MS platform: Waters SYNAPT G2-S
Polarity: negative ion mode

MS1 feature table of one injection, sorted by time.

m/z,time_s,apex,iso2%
464.282,486,3.8e2,-
162.969,486,1.7e2,-
430.837,486,1.7e2,-
361.165,487,4.9e2,-
172.886,487,4.3e2,-
434.916,487,3.9e2,-
224.564,487,3.5e2,-
303.005,487,3.5e2,-
344.875,487,2.3e2,-
336.855,488,6.2e2,-
300.808,488,3.9e2,-
322.891,488,3.0e2,-
295.609,488,2.9e2,-
286.622,488,2.8e2,-
249.118,488,2.8e2,-
196.869,488,2.4e2,-
193.088,488,1.9e2,-
222.005,488,1.7e2,-
385.937,488,1.5e2,-
258.085,489,6.8e2,-
343.157,489,3.5e2,-
173.082,489,2.5e2,-
326.904,489,2.4e2,-
482.286,489,2.3e2,-
308.917,489,2.1e2,-
174.864,489,2.1e2,-
246.075,490,6.5e2,-
257.846,490,3.3e2,-
325.183,490,3.2e2,-
138.910,490,3.1e2,-
195.907,490,2.9e2,-
314.610,490,2.7e2,-
290.622,490,2.3e2,-
251.048,490,2.2e2,-
104.954,490,2.1e2,-
668.213,491,5.0e2,-
578.246,491,4.4e2,-
207.898,491,3.5e2,-
297.116,491,3.4e2,-
472.830,491,3.3e2,-
339.165,491,2.4e2,-
463.270,491,1.9e2,-
546.837,492,4.3e2,-
217.854,492,3.6e2,-
436.784,492,2.0e2,-
118.933,492,1.9e2,-
478.845,493,7.4e2,-
368.797,493,5.4e2,-
294.602,493,5.3e2,-
218.982,493,3.6e2,-
263.132,494,6.8e2,-
311.222,494,6.4e2,-
284.114,494,5.0e2,-
264.857,494,4.6e2,-
184.916,494,3.9e2,-
303.200,494,3.4e2,-
554.234,497,8.1e2,-
867.579,497,7.0e2,-
456.303,498,8.0e2,-
252.208,498,7.8e2,-
557.193,498,7.6e2,-
539.158,498,7.4e2,-
496.759,498,4.9e2,-
601.228,499,7.9e2,-
134.895,500,7.6e2,-
192.911,500,5.9e2,-
847.160,500,5.5e2,-
531.258,501,6.3e2,-
971.538,502,7.3e2,-
609.180,502,7.3e2,-
727.467,502,5.7e2,-
582.217,502,5.7e2,-
475.266,502,4.8e2,-
997.537,502,3.9e2,-
635.176,503,8.1e2,-
713.119,503,7.1e2,-
546.272,503,6.9e2,-
673.223,503,6.8e2,-
607.235,503,5.3e2,-
631.238,503,5.2e2,-
579.216,503,5.2e2,-
845.150,503,4.2e2,-
583.216,503,4.2e2,-
699.226,503,3.3e2,-
1049.561,504,7.9e2,-
745.220,504,4.9e2,-
887.213,504,4.2e2,-
433.095,504,2.6e2,-
741.210,504,2.5e2,-
781.111,504,2.3e2,-
295.102,505,3.8e2,-
303.005,505,3.4e2,-
279.164,505,3.1e2,-
955.197,505,2.9e2,-
813.205,505,2.8e2,-
135.971,505,2.7e2,-
307.157,505,1.4e2,-
520.906,507,3.8e2,-
598.211,507,3.3e2,-
282.121,507,2.6e2,-
588.894,507,2.4e2,-
290.120,508,7.4e2,-
496.265,508,3.8e2,-
322.611,508,3.0e2,-
337.204,509,6.1e2,-
378.917,509,5.0e2,-
146.961,509,4.7e2,-
323.219,509,4.7e2,-
435.203,509,4.5e2,-
232.924,509,3.6e2,-
172.958,509,3.1e2,-
178.051,509,2.9e2,-
295.608,509,2.5e2,-
196.025,509,1.9e2,-
452.922,510,6.5e2,-
585.234,510,4.5e2,-
159.893,510,3.8e2,-
308.097,510,3.5e2,-
314.615,510,3.4e2,-
351.250,510,3.2e2,-
209.080,510,2.8e2,-
238.932,510,2.4e2,-
196.904,511,5.7e2,-
284.267,511,5.4e2,-
239.086,511,3.0e2,-
553.217,512,4.6e2,-
343.156,512,3.6e2,-
104.955,512,2.6e2,-
310.930,513,3.7e2,-
351.135,513,3.2e2,-
292.889,513,2.4e2,-
437.218,513,2.2e2,-
703.159,513,1.7e2,-
313.607,514,5.4e2,-
601.231,514,4.8e2,-
296.618,514,4.7e2,-
313.238,514,3.1e2,-
520.912,514,2.6e2,-
250.000,514,2.5e2,-
136.936,514,1.4e2,-
311.167,515,7.5e2,-
336.855,515,4.5e2,-
279.160,515,3.9e2,-
338.581,515,3.3e2,-
574.203,515,2.9e2,-
306.918,515,2.8e2,-
478.844,516,8.2e2,-
263.131,516,7.6e2,-
404.844,516,3.8e2,-
89.025,516,2.5e2,-
684.260,516,2.1e2,-
582.219,518,3.1e2,-
156.893,518,1.9e2,-
419.120,519,7.8e2,-
397.140,519,6.3e2,-
242.943,519,6.2e2,-
578.243,519,4.8e2,-
668.211,519,3.7e2,-
588.897,519,3.3e2,-
246.886,519,2.6e2,-
217.854,520,8.2e2,-
469.068,520,4.6e2,-
264.856,520,4.0e2,-
487.108,520,2.4e2,-
164.928,520,2.2e2,-
267.079,521,6.2e2,-
251.048,521,5.0e2,-
258.844,521,3.9e2,-
546.829,521,3.4e2,-
224.938,521,1.9e2,-
309.172,521,1.7e2,-
820.228,521,1.3e2,-
160.892,521,1.3e2,-
294.602,522,5.5e2,-
284.113,522,3.8e2,-
332.843,522,3.3e2,-
351.251,522,2.7e2,-
472.829,522,2.7e2,-
196.869,522,2.2e2,-
736.195,522,2.1e2,-
266.853,522,2.0e2,-
429.075,523,3.2e2,-
398.142,523,2.7e2,-
682.806,523,2.3e2,-
159.939,523,1.6e2,-
174.864,524,3.5e2,-
400.734,524,2.8e2,-
395.246,525,3.5e2,-
245.067,525,2.8e2,-
294.790,525,1.5e2,-
184.916,526,3.8e2,-
187.098,526,3.3e2,-
499.288,526,2.0e2,-
586.229,526,1.8e2,-
346.816,527,3.2e2,-
172.886,527,2.9e2,-
279.165,527,2.0e2,-
222.842,527,1.8e2,-
113.990,527,1.2e2,-
338.761,529,3.4e2,-
481.281,529,2.6e2,-
365.194,530,5.4e2,-
464.282,530,4.3e2,-
224.061,530,4.0e2,-
404.842,530,3.9e2,-
504.770,530,3.6e2,-
196.024,530,1.9e2,-
518.866,530,1.8e2,-
294.828,530,1.8e2,-
254.852,531,3.0e2,-
196.902,531,2.7e2,-
275.885,532,5.6e2,-
286.620,532,1.9e2,-
204.903,532,1.8e2,-
397.108,533,6.4e2,-
436.784,533,5.8e2,-
207.898,533,3.7e2,-
295.177,533,2.6e2,-
306.823,533,2.6e2,-
602.216,533,2.0e2,-
216.888,533,1.6e2,-
157.012,533,1.4e2,-
435.204,534,4.0e2,-
138.911,534,3.3e2,-
369.796,534,2.6e2,-
298.813,534,2.0e2,-
343.873,535,3.0e2,-
361.167,535,3.0e2,-
395.309,536,3.4e2,-
362.779,536,2.4e2,-
246.075,537,5.2e2,-
209.079,537,2.6e2,-
379.210,537,1.9e2,-
430.768,537,1.5e2,-
586.234,537,1.5e2,-
313.237,538,4.1e2,-
232.924,538,2.5e2,-
323.211,538,2.2e2,-
309.190,538,1.9e2,-
713.118,538,1.8e2,-
598.214,540,2.7e2,-
400.830,540,2.1e2,-
617.320,541,7.3e2,-
327.199,541,3.0e2,-
709.175,541,2.4e2,-
573.205,541,1.7e2,-
174.887,541,1.5e2,-
365.072,542,7.1e2,-
218.853,542,4.0e2,-
552.225,542,3.4e2,-
602.224,542,3.3e2,-
599.193,542,1.9e2,-
240.931,542,1.5e2,-
401.121,543,2.9e2,-
483.292,543,2.6e2,-
238.931,543,2.5e2,-
178.903,543,1.7e2,-
340.202,543,1.7e2,-
682.807,543,1.5e2,-
277.146,544,5.7e2,-
469.108,544,3.8e2,-
537.095,544,2.8e2,-
313.606,544,2.2e2,-
269.868,544,1.8e2,-
238.078,545,4.7e2,-
96.960,545,3.7e2,-
326.187,545,3.7e2,-
403.069,545,3.1e2,-
291.164,545,3.0e2,-
378.753,545,2.5e2,-
295.612,545,2.2e2,-
563.018,545,1.8e2,-
118.933,546,4.4e2,-
224.061,546,4.3e2,-
308.098,546,3.2e2,-
308.197,546,3.0e2,-
296.617,546,2.8e2,-
750.793,546,1.8e2,-
452.341,547,6.4e2,-
334.136,547,4.9e2,-
227.128,547,4.2e2,-
239.127,547,4.1e2,-
290.118,547,3.9e2,-
323.107,547,3.7e2,-
171.139,547,2.6e2,-
247.074,547,1.8e2,-
245.066,548,2.5e2,-
250.000,548,2.2e2,-
384.211,548,1.4e2,-
546.831,549,4.7e2,-
480.279,549,4.2e2,-
238.836,549,4.2e2,-
301.810,549,2.7e2,-
294.830,549,2.4e2,-
411.860,549,2.0e2,-
201.881,549,1.3e2,-
311.223,551,5.7e2,-
598.209,551,2.4e2,-
309.152,551,2.0e2,-
101.925,551,1.9e2,-
427.236,552,4.9e2,-
218.853,552,4.1e2,-
349.204,552,3.4e2,-
214.859,553,6.4e2,-
365.140,553,5.0e2,-
200.851,553,4.1e2,-
254.851,553,3.8e2,-
323.207,553,3.4e2,-
266.853,553,2.2e2,-
389.195,554,6.5e2,-
614.819,554,3.6e2,-
276.889,554,2.2e2,-
471.260,555,4.7e2,-
435.205,555,3.5e2,-
461.124,555,3.1e2,-
319.193,555,2.4e2,-
378.917,555,2.0e2,-
457.309,556,3.6e2,-
439.271,556,2.4e2,-
515.287,556,2.0e2,-
469.283,556,1.9e2,-
130.967,557,5.8e2,-
413.313,557,5.1e2,-
437.070,557,4.2e2,-
480.278,557,4.1e2,-
615.267,557,3.9e2,-
157.011,557,2.4e2,-
281.249,557,2.3e2,-
197.856,557,2.0e2,-
397.076,557,1.7e2,-
337.204,558,6.4e2,-
238.930,558,2.2e2,-
222.841,558,1.7e2,-
371.188,559,3.6e2,-
173.083,559,2.4e2,-
309.152,559,2.3e2,-
327.217,559,2.1e2,-
481.299,559,2.0e2,-
168.989,560,7.6e2,-
601.231,560,3.8e2,-
296.616,560,2.4e2,-
682.808,560,1.8e2,-
315.252,562,7.0e2,-
238.077,562,4.4e2,-
258.845,562,3.1e2,-
346.814,562,2.5e2,-
615.259,563,2.7e2,-
551.222,564,5.2e2,-
449.090,564,3.2e2,-
196.869,564,2.5e2,-
410.300,565,3.5e2,-
586.235,565,2.4e2,-
238.932,565,1.9e2,-
275.201,566,8.2e2,-
433.129,566,3.3e2,-
96.961,566,2.1e2,-
249.999,566,1.7e2,-
361.198,567,7.0e2,-
347.150,567,6.7e2,-
377.160,567,5.1e2,-
381.230,567,4.8e2,-
258.586,567,2.6e2,-
294.601,567,2.5e2,-
462.265,567,2.4e2,-
351.252,567,2.3e2,-
168.989,568,7.7e2,-
354.200,568,5.3e2,-
332.843,568,2.8e2,-
159.893,568,2.8e2,-
327.216,568,2.0e2,-
338.761,569,3.7e2,-
183.012,569,1.4e2,-
443.348,570,6.9e2,-
340.202,570,4.0e2,-
308.200,570,1.7e2,-
257.846,571,8.1e2,-
284.267,571,5.7e2,-
421.187,571,5.3e2,-
196.904,571,4.8e2,-
539.157,571,3.9e2,-
277.147,573,4.4e2,-
309.207,573,3.6e2,-
493.113,573,2.7e2,-
305.195,573,2.5e2,-
405.064,573,2.4e2,-
343.155,574,7.9e2,-
282.120,574,6.8e2,-
419.080,574,3.4e2,-
465.285,574,3.0e2,-
465.212,574,2.8e2,-
615.266,574,2.7e2,-
354.203,575,8.0e2,-
172.958,575,2.8e2,-
652.218,575,2.1e2,-
267.144,576,3.7e2,-
331.083,576,2.4e2,-
435.205,576,2.2e2,-
178.901,576,1.3e2,-
271.227,577,6.6e2,-
399.220,577,3.3e2,-
